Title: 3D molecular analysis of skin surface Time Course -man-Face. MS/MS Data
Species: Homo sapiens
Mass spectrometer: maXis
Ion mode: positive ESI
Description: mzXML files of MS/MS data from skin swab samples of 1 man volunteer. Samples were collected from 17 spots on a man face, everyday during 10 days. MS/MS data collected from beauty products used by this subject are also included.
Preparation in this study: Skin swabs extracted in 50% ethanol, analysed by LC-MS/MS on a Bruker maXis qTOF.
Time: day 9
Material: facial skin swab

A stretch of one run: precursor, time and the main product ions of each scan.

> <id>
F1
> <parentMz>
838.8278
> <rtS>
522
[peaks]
158.964:49%
163.000:37%
212.159:31%
226.947:100%
252.914:35%
360.331:32%
362.928:46%
375.158:31%
430.918:51%
435.903:31%
503.341:44%
538.851:42%
566.897:45%
567.898:48%
585.335:31%
634.885:72%
636.876:34%
702.853:60%
772.581:33%
783.840:32%
835.558:39%
837.036:31%

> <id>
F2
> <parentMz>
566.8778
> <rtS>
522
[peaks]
90.974:14%
158.970:15%
163.033:13%
170.128:12%
226.951:82%
294.934:30%
308.148:11%
319.397:19%
326.166:17%
360.316:14%
362.924:49%
362.961:20%
363.929:15%
364.932:13%
366.363:22%
366.912:12%
430.913:100%
563.413:34%
563.880:27%
564.404:16%
565.110:12%
565.323:12%

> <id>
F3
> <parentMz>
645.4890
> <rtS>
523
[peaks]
153.009:23%
226.956:19%
228.139:19%
251.107:28%
294.939:17%
329.861:17%
347.229:18%
351.216:17%
364.947:32%
442.872:21%
490.902:18%
501.164:21%
516.487:17%
517.015:16%
598.320:28%
598.500:19%
614.844:20%
625.356:29%
634.392:17%
642.408:17%
643.882:27%
645.491:100%

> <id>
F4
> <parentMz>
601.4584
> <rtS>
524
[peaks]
197.126:24%
216.879:24%
226.953:47%
261.098:37%
294.949:24%
362.923:25%
379.697:32%
428.302:22%
463.231:27%
468.791:21%
486.564:26%
493.371:26%
498.903:27%
505.182:21%
531.131:30%
566.924:25%
579.015:44%
597.848:38%
598.885:27%
599.411:18%
599.526:28%
601.463:100%

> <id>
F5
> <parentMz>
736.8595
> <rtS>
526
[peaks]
90.972:28%
158.962:30%
226.952:100%
227.971:29%
277.164:20%
294.942:20%
338.345:27%
362.925:24%
395.219:25%
430.908:36%
431.913:32%
435.149:24%
437.182:22%
498.896:51%
498.943:24%
535.309:24%
566.902:31%
704.506:21%
733.529:21%
734.466:44%
734.546:20%
734.654:33%

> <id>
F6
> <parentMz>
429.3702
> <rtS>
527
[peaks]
82.036:6%
92.953:8%
95.084:6%
105.070:6%
133.103:6%
145.098:7%
146.106:6%
151.036:9%
157.096:6%
175.146:7%
176.116:8%
187.104:6%
226.952:100%
227.952:13%
232.131:6%
294.943:15%
321.125:6%
362.927:10%
411.353:11%
427.242:7%
427.295:9%
429.373:73%

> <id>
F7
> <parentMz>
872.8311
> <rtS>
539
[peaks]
137.058:21%
158.968:41%
180.847:28%
226.950:100%
362.924:21%
379.329:21%
416.317:21%
430.917:50%
498.915:21%
509.041:24%
566.914:31%
601.206:22%
634.872:19%
634.919:20%
672.862:25%
702.856:26%
739.804:19%
778.494:28%
817.289:19%
828.743:25%
869.796:21%
870.565:22%

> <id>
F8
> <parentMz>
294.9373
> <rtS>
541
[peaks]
158.965:35%
159.005:20%
159.085:10%
191.208:11%
215.019:23%
226.953:100%
293.141:16%

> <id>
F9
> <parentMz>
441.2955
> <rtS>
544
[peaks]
120.850:4%
226.956:25%
228.921:17%
268.903:29%
347.874:41%
371.163:23%
400.877:20%
406.231:25%
441.300:100%

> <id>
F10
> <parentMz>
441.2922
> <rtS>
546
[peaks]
124.028:17%
226.960:14%
279.728:27%
392.284:24%
407.709:28%
439.182:26%
439.265:32%
441.293:100%

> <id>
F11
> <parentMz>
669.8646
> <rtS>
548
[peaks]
97.049:32%
158.965:29%
226.890:24%
226.952:100%
228.955:32%
301.124:26%
301.207:26%
305.147:38%
312.292:24%
342.373:38%
362.928:58%
430.909:27%
430.917:63%
437.187:26%
511.285:31%
614.362:32%
638.908:26%
648.776:35%
656.816:33%
661.112:51%
666.643:25%
668.039:28%

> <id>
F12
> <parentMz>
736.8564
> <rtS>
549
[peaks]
121.960:46%
133.982:56%
158.968:45%
225.086:42%
226.943:100%
294.939:46%
351.067:47%
351.167:45%
362.918:71%
430.918:58%
432.960:52%
436.247:56%
460.088:37%
463.883:39%
539.332:62%
571.135:43%
583.281:53%
597.854:38%
656.122:48%
672.434:43%
702.873:54%
735.103:75%

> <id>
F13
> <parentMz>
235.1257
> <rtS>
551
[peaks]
119.961:3%
138.901:22%
189.894:25%
235.129:100%

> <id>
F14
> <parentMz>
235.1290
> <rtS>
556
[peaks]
80.872:15%
81.885:3%
91.043:23%
153.859:19%
170.032:17%
196.989:21%
212.014:16%
220.895:19%
222.888:28%
235.131:100%

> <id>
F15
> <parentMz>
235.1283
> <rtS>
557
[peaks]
133.080:8%
158.874:7%
167.910:20%
198.870:4%
210.894:31%
235.129:100%

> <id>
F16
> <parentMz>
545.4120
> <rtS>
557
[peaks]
121.095:38%
158.962:51%
160.976:47%
226.968:91%
296.325:62%
321.871:54%
327.155:67%
330.179:42%
338.293:50%
340.152:18%
370.811:37%
406.961:30%
412.363:53%
448.865:58%
479.260:41%
479.371:55%
482.175:47%
497.073:61%
543.360:34%
543.398:100%
543.513:93%

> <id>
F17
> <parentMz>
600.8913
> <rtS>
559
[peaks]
158.960:28%
226.947:100%
297.827:39%
298.917:40%
361.779:34%
362.932:62%
362.969:44%
374.229:31%
411.365:30%
430.917:58%
430.953:42%
434.871:30%
465.118:29%
469.342:27%
497.131:41%
498.876:26%
531.369:37%
532.926:33%
597.564:30%
598.359:33%
598.885:26%
599.353:36%

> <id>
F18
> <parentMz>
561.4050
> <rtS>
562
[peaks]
91.997:11%
120.133:11%
126.975:51%
226.947:100%
286.965:47%
310.711:51%
341.001:22%
388.192:49%
388.721:55%
402.265:58%
431.905:89%
485.082:11%
559.102:64%
559.226:62%
559.339:64%
559.382:67%
559.513:69%

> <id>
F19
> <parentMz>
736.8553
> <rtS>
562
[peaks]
137.098:58%
158.967:46%
226.949:100%
300.165:38%
302.992:40%
320.323:36%
358.380:40%
362.907:40%
362.921:32%
430.915:33%
481.406:35%
498.899:53%
557.415:35%
566.896:34%
583.949:39%
601.255:32%
690.462:36%
702.871:33%
715.826:32%
718.875:32%
733.619:33%
734.649:36%
